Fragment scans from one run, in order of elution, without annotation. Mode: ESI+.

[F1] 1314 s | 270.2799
{"masses": [253.2024, 252.1822, 235.2711, 234.2825, 228.1799, 212.2043, 211.2165, 210.0531, 207.1357, 185.0573, 159.0318, 158.1784, 125.1043, 111.1180], "heights": [62, 100, 7, 15, 3, 14, 10, 8, 7, 8, 8, 98, 3, 3]}

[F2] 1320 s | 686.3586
{"masses": [669.4449, 668.2542, 664.1233, 643.3461, 641.9307, 628.3239, 627.2248, 625.5323, 474.7574, 431.1396, 430.2551, 429.2941, 396.2832, 341.2665], "heights": [36, 50, 25, 12, 32, 16, 24, 15, 15, 100, 13, 28, 12, 21]}

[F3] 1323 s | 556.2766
{"masses": [539.2113, 381.2083, 339.1584, 325.1511, 313.1168, 311.1039, 297.1866, 283.1461, 269.0475, 255.0874, 223.1843, 167.1285, 153.0817, 139.0777], "heights": [96, 100, 4, 18, 5, 22, 24, 16, 8, 5, 54, 6, 6, 9]}

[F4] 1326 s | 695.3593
{"masses": [679.2899, 678.2344, 677.4871, 652.9285, 637.3668, 635.2657, 611.2065, 610.3185, 597.6896, 592.4590, 591.4713, 553.3541, 469.5245, 368.2382], "heights": [19, 29, 40, 16, 71, 83, 29, 100, 31, 27, 21, 16, 18, 19]}

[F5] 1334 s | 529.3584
{"masses": [511.5199, 408.2811, 122.0176], "heights": [3, 100, 21]}

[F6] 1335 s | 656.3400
{"masses": [639.5890, 638.3788, 635.5396, 628.8760, 624.1215, 612.9167, 612.0085, 600.4363, 596.4344, 585.3020, 582.6376, 571.3389, 541.4420, 369.1651], "heights": [41, 100, 32, 36, 26, 33, 28, 34, 28, 40, 26, 35, 26, 42]}

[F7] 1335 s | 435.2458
{"masses": [379.1820, 353.3250, 323.1191, 229.0021, 224.9785, 210.9500, 184.0731, 183.0414, 165.0308, 133.0857, 124.9998, 98.9843], "heights": [100, 2, 31, 8, 4, 6, 19, 7, 4, 3, 20, 88]}

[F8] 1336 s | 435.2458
{"masses": [417.3489, 380.0869, 379.1623, 324.8867, 322.8490, 320.9131, 239.1378, 228.9803, 210.9121], "heights": [4, 2, 100, 16, 48, 18, 3, 7, 4]}

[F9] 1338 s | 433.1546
{"masses": [433.1535, 377.0926, 322.9156, 321.0284, 320.9196, 244.9975, 212.9470, 210.9500, 208.9531, 98.9843], "heights": [39, 23, 4, 9, 7, 6, 3, 33, 24, 100]}

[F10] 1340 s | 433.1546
{"masses": [415.3480, 377.0970, 322.8628, 321.9944, 320.8840, 318.8926, 210.8983, 208.9640], "heights": [4, 100, 40, 2, 54, 4, 6, 4]}

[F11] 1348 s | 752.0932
{"masses": [734.9985, 733.7224, 695.4402, 653.5345, 170.9905], "heights": [100, 8, 2, 15, 9]}

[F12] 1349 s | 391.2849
{"masses": [373.3109, 329.3869, 285.3334, 279.1115, 261.1029, 250.9960, 195.0885, 166.9786, 148.9575, 113.0829], "heights": [8, 2, 4, 100, 12, 52, 15, 21, 79, 28]}

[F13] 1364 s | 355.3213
{"masses": [339.1804, 338.3907, 337.3282, 320.3941, 299.3469, 296.3605, 295.1740, 285.1222, 266.9692, 255.2286, 239.2061, 175.1881, 109.1046, 103.1241], "heights": [6, 27, 58, 10, 9, 10, 59, 9, 100, 9, 6, 9, 62, 7]}

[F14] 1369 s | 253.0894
{"masses": [235.0848, 217.1793, 210.9407, 207.2175, 197.0911, 195.0371, 193.0316, 179.0867, 177.0149, 175.0502, 168.9789, 139.1577, 129.1276, 95.1113], "heights": [100, 14, 73, 10, 11, 48, 34, 5, 11, 6, 10, 5, 5, 5]}

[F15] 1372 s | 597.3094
{"masses": [590.7451, 580.4726, 579.3989, 578.0607, 553.3840, 541.3326, 539.4479, 537.2109, 536.2938, 521.2097, 455.2559, 387.2450, 378.2549, 219.1171], "heights": [18, 53, 100, 22, 20, 24, 23, 40, 38, 22, 39, 68, 23, 83]}

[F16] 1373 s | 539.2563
{"masses": [483.2253, 287.0986, 253.0829, 231.0231, 174.9839, 159.0292, 131.0175], "heights": [100, 3, 15, 30, 11, 37, 3]}

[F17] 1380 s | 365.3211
{"masses": [347.2985, 323.3246, 309.2780, 295.2340, 283.1701, 269.2062, 255.1426, 253.2131, 241.2502, 229.1926, 227.1773, 215.1749, 213.1595, 201.1762], "heights": [65, 19, 41, 22, 40, 25, 100, 27, 33, 25, 22, 25, 32, 31]}

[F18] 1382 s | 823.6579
{"masses": [808.2506, 806.5515, 805.6458, 788.5006, 779.3916, 765.4227, 764.6216, 763.7432, 735.5392, 725.6614, 634.4525, 567.6487, 561.5228, 483.3375], "heights": [36, 55, 49, 27, 26, 41, 41, 23, 31, 100, 30, 27, 28, 22]}

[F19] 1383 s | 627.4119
{"masses": [588.8636, 568.1470, 542.2664, 497.8948, 475.1685, 450.9784, 366.8822, 360.9694, 304.9425, 289.2202, 251.0676, 219.1743, 210.8082, 93.0169], "heights": [7, 7, 9, 8, 6, 59, 13, 13, 10, 7, 7, 100, 7, 7]}

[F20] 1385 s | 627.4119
{"masses": [618.3008, 610.3712, 609.2910, 585.0201, 580.2720, 569.2018, 548.3104, 543.5295, 542.3166, 540.7793, 466.1894, 453.2879, 341.3262, 219.1166], "heights": [40, 20, 83, 18, 13, 36, 15, 25, 47, 24, 14, 13, 100, 49]}

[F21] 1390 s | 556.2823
{"masses": [547.6349, 539.3626, 538.4174, 537.6803, 496.2498, 469.1487, 381.2428, 371.2408, 325.1139, 311.2415, 297.1636, 283.2340, 223.1634, 201.0638], "heights": [6, 100, 45, 7, 5, 6, 38, 16, 5, 29, 10, 10, 20, 11]}

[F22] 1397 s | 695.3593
{"masses": [686.3875, 678.4083, 677.5314, 676.9162, 639.3110, 637.4181, 636.4451, 635.3917, 632.3043, 610.3408, 597.5894, 591.4227, 557.5357, 365.0834], "heights": [100, 50, 49, 45, 19, 17, 15, 41, 25, 17, 24, 20, 49, 16]}

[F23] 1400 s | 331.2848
{"masses": [314.2576, 313.2215, 303.3286, 295.2381, 287.1424, 285.2565, 271.1751, 255.0936, 253.0731, 207.1676, 191.2170, 177.1640, 174.9453, 137.0269], "heights": [8, 100, 6, 7, 3, 5, 8, 16, 30, 4, 3, 5, 3, 3]}

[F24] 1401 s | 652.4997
{"masses": [635.5082, 634.4700, 441.4076, 309.1927], "heights": [100, 7, 2, 22]}

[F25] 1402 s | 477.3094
{"masses": [468.5475, 460.3026, 459.3244, 442.1951, 441.3898, 435.3616, 433.1285, 419.3888, 417.2632, 415.3515, 379.2002, 377.3039, 341.2872, 242.0107], "heights": [20, 100, 68, 11, 13, 8, 8, 19, 20, 7, 12, 9, 7, 8]}

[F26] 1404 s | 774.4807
{"masses": [757.5748, 756.5646, 743.9410, 716.4618, 714.8920, 713.9039, 687.5361, 633.6293, 589.6567, 517.7621, 506.2238, 415.3691, 265.2048, 184.0670], "heights": [25, 24, 4, 4, 5, 7, 4, 4, 4, 7, 4, 4, 5, 100]}

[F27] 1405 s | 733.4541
{"masses": [548.2385, 191.1427, 189.1273, 185.0770, 184.0730, 151.0753, 135.0804], "heights": [5, 27, 6, 12, 100, 9, 8]}

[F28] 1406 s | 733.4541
{"masses": [733.4493, 716.5630, 715.5131, 698.4910, 677.5192, 675.3954, 673.2097, 660.4181, 659.4204, 656.4618, 635.5168, 604.4575, 548.4311, 184.0633], "heights": [90, 50, 31, 39, 22, 13, 15, 21, 15, 10, 12, 43, 21, 100]}

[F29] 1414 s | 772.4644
{"masses": [755.3296, 754.4054, 750.1119, 740.5209, 715.7371, 714.0515, 712.7178, 704.9447, 687.3574, 618.3241, 582.4396, 581.7396, 532.2868, 184.0587], "heights": [13, 16, 10, 9, 8, 10, 7, 5, 10, 5, 5, 8, 5, 100]}

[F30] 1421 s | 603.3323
{"masses": [585.4523, 584.7795, 575.3725, 545.3765, 539.1586, 459.2693, 435.1983, 385.2276, 384.1055, 319.3494, 265.3253, 233.0220, 215.7491, 166.0304], "heights": [33, 9, 12, 45, 9, 13, 25, 100, 49, 16, 11, 10, 11, 21]}

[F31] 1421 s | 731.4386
{"masses": [694.8439, 530.6217, 497.0781, 463.2238, 341.0516, 261.1082, 235.9756, 222.8492, 191.1432, 190.0281, 185.0771, 184.0730, 147.9120, 133.0863], "heights": [5, 5, 6, 5, 6, 6, 5, 5, 29, 6, 9, 100, 5, 8]}

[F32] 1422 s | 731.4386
{"masses": [731.4277, 714.5593, 713.5166, 712.7352, 699.3921, 687.2947, 671.3046, 646.3086, 643.0715, 589.4711, 475.1576, 474.3442, 349.2169, 184.0277], "heights": [100, 41, 72, 23, 8, 11, 13, 14, 10, 10, 24, 9, 8, 15]}

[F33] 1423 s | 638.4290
{"masses": [583.2485, 582.2455, 527.1859, 526.1824, 471.1252, 470.1189, 395.0909, 394.0919, 393.0884, 380.3163, 337.0298, 301.2109, 284.1838, 184.0730], "heights": [100, 19, 33, 14, 4, 3, 5, 5, 4, 9, 3, 13, 2, 3]}

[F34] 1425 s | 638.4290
{"masses": [621.2355, 583.2779, 582.2642, 581.4475, 579.3867, 551.3264, 527.1996, 439.5276, 383.1820, 380.3510, 311.3544, 301.2662], "heights": [6, 100, 30, 4, 7, 2, 4, 4, 8, 11, 3, 7]}

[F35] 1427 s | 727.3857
{"masses": [718.1975, 710.5031, 709.5332, 708.6759, 685.8895, 671.3059, 669.7909, 668.5426, 667.5771, 653.6306, 642.4302, 628.6880, 543.6895, 471.3132], "heights": [9, 19, 39, 17, 10, 8, 64, 44, 100, 8, 12, 13, 9, 39]}

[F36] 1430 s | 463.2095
{"masses": [463.2084, 461.1931, 460.1910, 459.1771, 235.2054, 224.9787, 223.9781, 222.9764, 208.9837, 207.9750], "heights": [46, 24, 3, 6, 3, 100, 19, 4, 4, 3]}

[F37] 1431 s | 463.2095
{"masses": [461.2295, 460.2077, 459.2262, 446.2642, 445.3980, 444.3614, 443.2229, 420.6810, 407.2033, 403.3588, 375.3686, 235.2256], "heights": [100, 19, 4, 3, 12, 7, 5, 2, 2, 5, 3, 9]}

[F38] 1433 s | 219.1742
{"masses": [204.1837, 203.2443, 191.2241, 178.0795, 177.0472, 173.0760, 162.1452, 149.0127, 145.1225, 135.0891, 123.0745, 121.1458, 89.1155], "heights": [18, 100, 35, 17, 21, 5, 6, 16, 57, 11, 8, 5, 17]}

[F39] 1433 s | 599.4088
{"masses": [343.1513, 221.1807, 220.1776, 219.1743, 163.1119], "heights": [3, 37, 100, 92, 3]}

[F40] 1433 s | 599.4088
{"masses": [590.8786, 582.3347, 581.2317, 526.2565, 221.1035, 220.0993, 219.1286], "heights": [2, 41, 9, 5, 43, 100, 81]}

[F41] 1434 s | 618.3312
{"masses": [601.0551, 599.1537, 562.4520, 530.4539, 400.3466, 359.2781, 161.9404], "heights": [100, 7, 56, 14, 30, 22, 14]}

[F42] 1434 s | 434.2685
{"masses": [184.0732, 179.0352, 178.0275, 163.0040, 162.0088, 148.9883, 138.9928, 137.0010, 124.9998, 121.9775, 120.9821, 98.9843], "heights": [3, 53, 75, 44, 100, 4, 28, 31, 3, 4, 14, 3]}

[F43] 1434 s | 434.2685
{"masses": [416.2846, 324.8846, 323.8597, 322.8158, 321.9425, 321.0818, 178.9907, 177.9016, 162.0020, 136.9456, 120.9624], "heights": [9, 4, 8, 9, 6, 3, 12, 100, 27, 15, 3]}

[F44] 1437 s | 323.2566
{"masses": [321.2284, 305.3174, 295.1487, 256.9085, 239.1801, 211.0071, 105.1404], "heights": [70, 18, 22, 17, 22, 100, 24]}

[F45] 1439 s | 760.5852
{"masses": [743.4955, 742.5526, 641.3242, 606.6505, 588.3307, 547.4026, 505.1185, 504.3559, 483.4659, 467.3344, 399.1935, 383.2106, 280.9746, 183.9825], "heights": [7, 7, 4, 12, 7, 4, 6, 7, 5, 35, 8, 27, 4, 100]}

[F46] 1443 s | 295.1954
{"masses": [278.2394, 277.2488, 263.2537, 259.2794, 253.1974, 235.2407, 232.1700, 225.2067, 221.1743, 217.1355, 207.2319, 197.1017, 137.1297, 131.0941], "heights": [14, 100, 10, 11, 9, 10, 7, 6, 8, 19, 11, 9, 12, 8]}

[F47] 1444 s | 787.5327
{"masses": [769.5730, 751.5315, 731.3579, 728.5049, 699.6403, 689.5769, 572.4332, 569.2859, 551.4408, 532.3717, 531.3011, 503.1399, 185.0706, 184.0877], "heights": [32, 11, 19, 25, 10, 19, 12, 21, 12, 13, 14, 40, 21, 100]}

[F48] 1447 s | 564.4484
{"masses": [547.4847, 546.3919, 545.6149, 523.2426, 520.1856, 509.2434, 505.4661, 504.5055, 476.3958, 406.0270, 367.4518, 309.2663, 308.1823, 219.0919], "heights": [100, 88, 39, 31, 20, 62, 20, 52, 33, 34, 23, 26, 26, 23]}

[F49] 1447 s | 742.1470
{"masses": [683.4959, 682.4872, 662.5562, 559.5085, 537.5238, 536.5068, 523.3340, 522.3370, 260.3165, 220.1768, 219.1732, 184.0731, 164.9200, 146.9818], "heights": [94, 22, 5, 11, 42, 6, 9, 7, 5, 16, 18, 100, 17, 31]}

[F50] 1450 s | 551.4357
{"masses": [533.4777, 313.2473, 295.1644], "heights": [7, 2, 100]}

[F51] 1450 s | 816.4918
{"masses": [757.5193, 740.1940, 687.4434, 633.5236, 463.2076, 461.4995, 417.9050, 185.0759, 184.0731, 146.9816], "heights": [6, 2, 2, 8, 4, 2, 2, 5, 100, 6]}

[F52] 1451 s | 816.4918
{"masses": [799.6510, 798.6714, 786.3127, 785.4585, 757.5717, 756.5582, 704.5498, 631.7501, 598.4122, 561.2712, 560.1801, 559.4108, 536.4108, 183.9695], "heights": [13, 26, 4, 4, 100, 10, 3, 27, 8, 4, 6, 4, 4, 12]}

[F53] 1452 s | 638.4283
{"masses": [582.2447, 581.2397, 526.1816, 525.1791, 470.1150, 394.0885, 393.0855, 337.0241, 184.0737], "heights": [100, 14, 33, 8, 3, 8, 10, 5, 3]}

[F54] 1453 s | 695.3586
{"masses": [670.0331, 669.9355, 546.2990, 543.1833, 506.3487, 335.1601, 305.1369, 264.1418, 247.0812, 204.1459, 184.0731, 140.8257, 106.0320], "heights": [37, 35, 31, 30, 79, 27, 32, 34, 39, 29, 100, 37, 29]}

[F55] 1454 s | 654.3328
{"masses": [645.9480, 638.0693, 637.4151, 636.5602, 610.4741, 609.3718, 598.4089, 596.4530, 570.1220, 542.2036, 399.2661, 398.2848, 333.2558, 228.0956], "heights": [5, 22, 18, 12, 15, 11, 26, 100, 7, 13, 6, 35, 8, 8]}

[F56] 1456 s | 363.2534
{"masses": [345.2211, 325.3726, 320.8695, 320.1454, 307.1113, 273.7880, 251.0444, 243.0778, 204.8978, 171.9609, 149.0231, 145.0984, 121.1013, 95.0866], "heights": [4, 4, 4, 12, 4, 4, 5, 4, 4, 4, 100, 4, 4, 4]}

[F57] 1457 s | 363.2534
{"masses": [345.2123, 329.3098, 322.3745, 321.6813, 307.1624, 305.1703, 304.1187, 292.2602, 277.2006, 265.0964, 257.3192, 247.0829, 177.1585, 99.1259], "heights": [78, 12, 13, 9, 47, 17, 8, 7, 8, 34, 8, 100, 11, 23]}

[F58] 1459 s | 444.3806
{"masses": [436.7776, 427.3452, 426.3459, 399.2741, 385.9820, 384.3082, 359.1341, 352.2781, 341.1986, 311.3026, 309.2168, 297.2281, 257.0330, 240.1197], "heights": [18, 100, 80, 21, 41, 25, 23, 24, 38, 58, 20, 24, 18, 17]}

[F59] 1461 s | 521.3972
{"masses": [461.2038, 333.8958, 310.2823, 309.2788, 265.0006, 247.9720, 223.9782, 222.9763, 221.9925, 133.0855, 117.0702], "heights": [2, 4, 100, 40, 21, 5, 7, 16, 6, 2, 3]}

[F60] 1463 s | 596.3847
{"masses": [596.3804, 513.1120, 448.9885, 358.2621, 341.1507, 299.0143, 297.2787, 283.2608, 212.9967, 198.9791, 185.0769, 184.9630, 184.0730, 108.0445], "heights": [8, 5, 4, 5, 100, 7, 45, 4, 4, 5, 6, 17, 24, 7]}

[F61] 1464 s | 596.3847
{"masses": [596.3921, 594.7950, 581.1263, 578.3970, 539.0169, 538.2227, 536.1439, 511.2566, 436.2491, 350.2162, 341.0951, 312.3300, 271.1726, 240.9675], "heights": [100, 4, 3, 14, 4, 3, 3, 10, 3, 3, 8, 4, 3, 6]}

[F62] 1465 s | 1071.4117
{"masses": [1055.2473, 809.8764, 578.0021, 529.1165, 511.1062, 497.0930, 479.0794, 433.1195, 417.8380, 347.0830, 304.9402, 287.1069, 164.1220, 121.0105], "heights": [3, 3, 3, 9, 100, 4, 33, 73, 3, 16, 17, 12, 3, 3]}

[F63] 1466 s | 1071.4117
{"masses": [1065.5813, 1039.3998, 1015.4088, 983.3395, 959.3413, 931.4937, 927.2576, 881.0312, 615.1567, 567.1373, 511.1720, 479.0478, 433.1017, 269.0445], "heights": [4, 3, 100, 11, 56, 3, 5, 4, 3, 89, 96, 11, 30, 3]}

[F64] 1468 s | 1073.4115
{"masses": [1041.5223, 1017.3433, 985.4208, 984.8036, 961.3741, 929.1625, 569.2604, 568.4828, 567.3151, 513.1224, 512.2417, 511.1461, 435.1507, 434.2369], "heights": [4, 100, 14, 4, 35, 8, 55, 13, 6, 60, 15, 11, 19, 4]}

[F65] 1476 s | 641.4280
{"masses": [623.3769, 597.2692, 585.9997, 585.2667, 581.2365, 580.2080, 578.1002, 557.0350, 545.2738, 543.2784, 514.1208, 490.1476, 329.1317, 219.2186], "heights": [70, 14, 18, 100, 18, 28, 15, 13, 12, 18, 13, 12, 15, 40]}

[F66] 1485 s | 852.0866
{"masses": [835.1614, 833.9385, 793.6824, 792.6005, 791.8237, 788.2548, 779.4337, 767.2457, 764.4742, 754.4723, 753.6199, 726.3185, 645.5007, 570.2892], "heights": [100, 23, 52, 24, 5, 5, 6, 6, 9, 7, 5, 5, 7, 6]}

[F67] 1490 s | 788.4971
{"masses": [772.9630, 771.7672, 753.7247, 746.6165, 730.4825, 729.4359, 700.0018, 691.5255, 615.4766, 604.5951, 507.1362, 505.3555, 425.1793, 184.0443], "heights": [33, 52, 22, 23, 36, 19, 17, 46, 17, 50, 18, 30, 18, 100]}

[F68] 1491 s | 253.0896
{"masses": [236.2228, 235.1568, 225.1103, 217.2643, 211.0175, 207.2544, 197.0624, 195.0953, 193.0838, 176.9784, 175.0911, 155.1220, 137.1269, 109.1420], "heights": [5, 100, 12, 21, 43, 10, 4, 62, 41, 6, 12, 4, 4, 4]}

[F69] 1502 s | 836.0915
{"masses": [819.1671, 817.6447, 777.5797, 776.8444, 751.2080, 749.6837, 748.5675, 737.6895, 734.5629, 733.8002, 618.2660, 551.2109, 400.2250, 357.1208], "heights": [100, 6, 15, 8, 3, 9, 33, 3, 3, 4, 11, 5, 4, 2]}

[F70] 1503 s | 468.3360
{"masses": [468.3357, 450.3252, 448.3175, 394.2985, 393.2951, 392.2924, 314.3326, 313.3297, 312.3261, 296.3224, 295.3192, 294.3160], "heights": [81, 64, 2, 19, 6, 2, 59, 20, 25, 100, 39, 56]}

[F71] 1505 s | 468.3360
{"masses": [451.3071, 450.3412, 449.3861, 448.4066, 425.2878, 314.3446, 313.3585, 312.3386], "heights": [3, 100, 25, 4, 5, 17, 8, 8]}

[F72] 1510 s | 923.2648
{"masses": [923.2634, 511.1066, 495.0766, 493.0966, 477.0656, 437.0338, 315.0569], "heights": [44, 9, 2, 100, 34, 3, 3]}

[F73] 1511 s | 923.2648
{"masses": [671.1960, 494.0493, 493.1302, 477.0910], "heights": [2, 3, 100, 13]}

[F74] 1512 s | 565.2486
{"masses": [548.3681, 547.4312, 546.6136, 509.2191, 453.1424, 377.1905, 371.1606, 335.1385, 279.0861, 271.1734, 241.1619, 223.0111, 215.0832], "heights": [2, 6, 2, 100, 13, 2, 2, 26, 9, 15, 5, 2, 6]}

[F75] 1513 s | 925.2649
{"masses": [925.2628, 513.1052, 497.0746, 495.0946, 494.1008, 493.0963, 479.0633, 478.0689, 477.0661, 439.0332, 317.0551], "heights": [41, 9, 3, 100, 10, 7, 35, 3, 3, 3, 2]}

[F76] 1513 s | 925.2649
{"masses": [673.1729, 496.1541, 495.1123, 494.1149, 493.1377, 479.1136, 478.0573, 477.1235], "heights": [3, 3, 100, 27, 23, 13, 3, 2]}

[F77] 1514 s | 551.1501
{"masses": [551.1494, 511.1059, 493.0962, 477.0650, 437.0336, 415.1418, 373.1097, 333.0311, 304.9400, 299.0220, 184.0730, 148.9883, 138.9928, 120.9822], "heights": [47, 14, 100, 96, 10, 5, 6, 5, 6, 14, 8, 8, 57, 17]}

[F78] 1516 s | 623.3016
{"masses": [620.9589, 592.2082, 579.3461, 565.1166, 546.5381, 535.0295, 521.4070, 495.3166, 493.4485, 487.8856, 483.7789, 477.5800, 321.2271, 171.0670], "heights": [39, 80, 100, 36, 25, 80, 14, 23, 32, 39, 42, 38, 19, 30]}

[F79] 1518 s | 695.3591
{"masses": [677.5856, 676.5833, 663.2944, 659.5229, 639.4437, 637.3593, 636.4625, 635.4161, 610.3475, 597.6534, 588.3714, 575.5685, 532.5359, 184.9770], "heights": [25, 12, 8, 9, 10, 100, 7, 17, 10, 11, 8, 7, 15, 9]}

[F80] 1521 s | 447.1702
{"masses": [431.0310, 429.3935, 392.1714, 391.0620, 387.2911, 335.1494, 307.1556, 289.0657, 279.1121, 271.1914, 259.0181, 223.1010, 215.1770, 141.1345], "heights": [100, 16, 4, 87, 8, 47, 7, 13, 15, 4, 9, 7, 6, 10]}

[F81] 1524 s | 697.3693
{"masses": [680.0613, 679.0192, 661.4152, 652.5303, 639.4012, 638.4656, 637.3375, 634.3279, 599.6119], "heights": [8, 5, 2, 3, 4, 7, 100, 2, 12]}

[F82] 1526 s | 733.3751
{"masses": [726.3733, 715.4403, 714.6805, 700.3558, 688.5360, 683.2860, 677.8979, 674.7290, 647.9293, 570.0444, 547.4987, 479.0463, 185.0451, 183.9962], "heights": [3, 11, 8, 3, 3, 3, 3, 4, 5, 4, 4, 4, 4, 100]}

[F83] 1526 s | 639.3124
{"masses": [639.3113, 583.2472, 471.1229, 451.1535, 450.1517, 395.0914, 394.0894, 393.0860, 339.0285, 338.0268, 337.0235, 260.9921, 148.1201, 147.1167], "heights": [100, 2, 2, 2, 3, 18, 25, 16, 6, 10, 10, 4, 5, 8]}

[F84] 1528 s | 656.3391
{"masses": [639.5939, 638.5782, 637.8002, 611.6080, 600.3248, 599.3743, 598.5341, 596.5898, 595.7550, 553.8148, 536.4750, 425.2654, 345.1884, 311.3710], "heights": [100, 21, 12, 9, 12, 9, 10, 13, 7, 10, 9, 8, 8, 15]}

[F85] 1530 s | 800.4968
{"masses": [792.0358, 782.6614, 768.4458, 765.7990, 757.3613, 742.5056, 741.6644, 718.1449, 715.7474, 713.4287, 593.7200, 530.3073, 364.3383, 184.0926], "heights": [6, 28, 11, 6, 5, 7, 17, 5, 5, 12, 10, 5, 4, 100]}

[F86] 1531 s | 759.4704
{"masses": [742.4937, 741.7736, 686.4458, 685.8063, 630.3365, 629.5240, 605.7043, 574.3077, 524.2467, 504.2032, 468.2278, 219.1508, 217.0511, 183.9621], "heights": [12, 4, 19, 3, 73, 15, 6, 4, 100, 3, 31, 24, 11, 28]}

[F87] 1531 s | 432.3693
{"masses": [322.9156, 320.9192, 313.3004, 312.2975, 311.2946, 309.2788, 212.9467, 210.9499, 208.9530, 98.9843], "heights": [2, 3, 7, 3, 18, 3, 3, 24, 18, 100]}

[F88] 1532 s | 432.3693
{"masses": [415.3341, 414.2895, 377.1981, 344.0687, 322.8981, 321.9304, 320.9030, 320.0416, 318.9209, 313.3600, 312.3360, 311.3753, 210.9190, 208.9759], "heights": [22, 7, 4, 3, 75, 10, 100, 5, 14, 13, 5, 21, 9, 6]}

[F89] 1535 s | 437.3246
{"masses": [437.3219, 381.2425, 243.7511, 212.9469, 210.9499, 185.0761, 184.0735, 124.9998, 109.1011, 98.9842], "heights": [100, 7, 1, 2, 2, 1, 3, 3, 1, 12]}

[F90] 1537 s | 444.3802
{"masses": [435.9706, 429.2028, 427.2851, 426.2493, 386.3564, 385.1461, 384.1464, 353.8926, 341.0281, 337.0197, 312.3029, 311.2544, 252.2573, 188.1649], "heights": [3, 7, 31, 24, 8, 10, 13, 4, 13, 3, 4, 100, 3, 12]}

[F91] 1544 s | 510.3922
{"masses": [501.9636, 493.3894, 492.3756, 467.3955, 466.4233, 453.3015, 452.6949, 451.7692, 450.2086, 449.2475, 433.3831, 241.1192, 184.0447, 104.0723], "heights": [6, 55, 68, 6, 10, 6, 11, 72, 9, 44, 15, 6, 15, 100]}

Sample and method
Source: Homo sapiens
Instrument: LTQ Orbitrap Velos
Sample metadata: material: cultured lung cells, lipid extract; method: lipidomics LC-MS/MS, positive mode, C18 column, LTQ Orbitrap Velos; treatment: mock infection; time: 12 h; extract: MPLEx chloroform/methanol, organic phase (lipids); strain: Calu-3
Data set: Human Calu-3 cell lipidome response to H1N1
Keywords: omics, lipidomics, H7N9
